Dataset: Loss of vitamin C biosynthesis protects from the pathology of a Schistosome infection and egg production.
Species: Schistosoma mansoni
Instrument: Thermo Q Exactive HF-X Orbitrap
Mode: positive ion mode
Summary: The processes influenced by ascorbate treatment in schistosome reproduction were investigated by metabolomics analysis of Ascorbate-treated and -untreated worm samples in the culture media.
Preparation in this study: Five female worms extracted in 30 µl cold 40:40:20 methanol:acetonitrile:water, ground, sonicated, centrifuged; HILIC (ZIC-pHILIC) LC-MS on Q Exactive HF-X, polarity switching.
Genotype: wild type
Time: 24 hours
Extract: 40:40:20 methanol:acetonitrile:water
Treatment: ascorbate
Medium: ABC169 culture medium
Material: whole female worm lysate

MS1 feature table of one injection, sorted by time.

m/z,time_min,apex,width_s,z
216.011,13.78,5.1e4,30,-
95.078,13.78,4.4e4,73,-
262.888,13.80,8.5e4,8,-
392.873,13.80,6.0e4,10,-
158.153,13.80,5.7e4,35,-
239.138,13.80,5.4e4,93,-
257.932,13.82,3.1e5,12,-
226.179,13.82,2.3e5,97,-
405.198,13.82,1.4e5,35,-
311.944,13.82,9.6e4,22,-
239.027,13.82,9.5e4,9,-
239.105,13.82,9.1e4,43,-
89.079,13.82,7.9e4,13,-
212.038,13.82,7.8e4,71,-
214.099,13.82,7.6e4,25,-
112.075,13.82,7.3e4,60,-
139.050,13.82,7.0e4,28,-
222.054,13.82,6.8e4,20,-
244.190,13.82,5.6e4,35,-
386.151,13.82,4.3e4,9,-
230.247,13.82,4.3e4,24,-
174.112,13.82,3.8e4,5,-
283.174,13.82,3.6e4,21,-
181.097,13.82,3.5e4,7,-
428.035,13.84,8.4e4,20,-
186.076,13.84,7.0e4,46,-
220.966,13.84,6.3e4,27,-
75.100,13.84,6.2e4,27,-
186.038,13.84,5.1e4,16,-
297.959,13.84,4.7e4,6,-
313.113,13.84,4.7e4,14,-
250.038,13.84,4.6e4,9,-
123.080,13.84,4.1e4,14,-
132.076,13.86,8.4e4,38,-
166.051,13.86,4.1e4,7,-
159.076,13.88,7.0e4,32,-
82.065,13.88,5.9e4,76,-
157.097,13.89,5.8e4,38,-
447.115,13.91,2.2e5,94,-
430.087,13.91,1.9e5,32,-
211.107,13.91,7.4e4,72,-
143.081,13.91,6.7e4,28,-
185.092,13.91,5.0e4,29,-
316.954,13.91,4.1e4,7,-
556.853,13.91,4.0e4,21,-
300.201,13.91,3.9e4,10,-
296.925,13.91,3.9e4,8,-
155.106,13.91,3.6e4,10,-
144.102,13.91,3.5e4,13,-
223.000,13.91,3.4e4,16,-
124.087,13.93,2.1e5,12,-
431.084,13.93,9.4e4,87,-
297.082,13.93,7.1e4,8,-
391.910,13.93,6.7e4,36,-
262.977,13.93,5.7e4,27,-
352.970,13.93,5.1e4,15,-
170.117,13.93,4.6e4,16,-
420.317,13.93,4.0e4,19,-
175.090,13.93,3.4e4,8,-
212.164,13.95,7.9e4,56,-
136.086,13.95,7.3e4,23,-
209.153,13.95,6.1e4,45,-
322.077,13.95,4.5e4,12,-
562.342,13.99,3.6e4,7,-
212.099,14.01,1.8e5,17,-
127.123,14.01,1.2e5,20,-
145.097,14.01,7.3e4,36,-
122.106,14.01,6.9e4,49,-
87.044,14.01,6.1e4,76,-
166.107,14.01,4.7e4,22,-
241.154,14.01,4.5e4,12,-
91.058,14.01,3.7e4,16,-
375.902,14.01,3.7e4,22,-
416.912,14.01,3.5e4,8,-
572.825,14.01,3.4e4,7,-
104.070,14.03,2.2e6,29,-
388.126,14.03,5.3e4,47,-
83.049,14.03,5.3e4,30,-
552.832,14.03,4.8e4,8,-
545.996,14.03,4.3e4,5,-
85.076,14.03,3.9e4,5,-
148.039,14.05,6.6e4,24,-
121.064,14.05,5.5e4,34,-
508.001,14.05,4.8e4,12,-
235.080,14.05,3.9e4,39,-
122.084,14.07,8.0e4,23,-
145.008,14.07,7.7e4,38,-
70.066,14.07,7.6e4,9,-
190.050,14.07,5.1e4,16,-
137.071,14.07,4.4e4,20,-
698.253,14.07,3.7e4,32,-
168.068,14.07,3.3e4,9,-
227.060,14.09,5.2e5,125,-
207.017,14.09,7.6e4,28,-
151.096,14.09,6.1e4,22,-
81.033,14.09,4.3e4,16,-
496.865,14.09,3.4e4,8,-
547.402,14.09,3.3e4,8,-
257.967,14.11,9.4e4,30,-
359.027,14.11,9.3e4,19,-
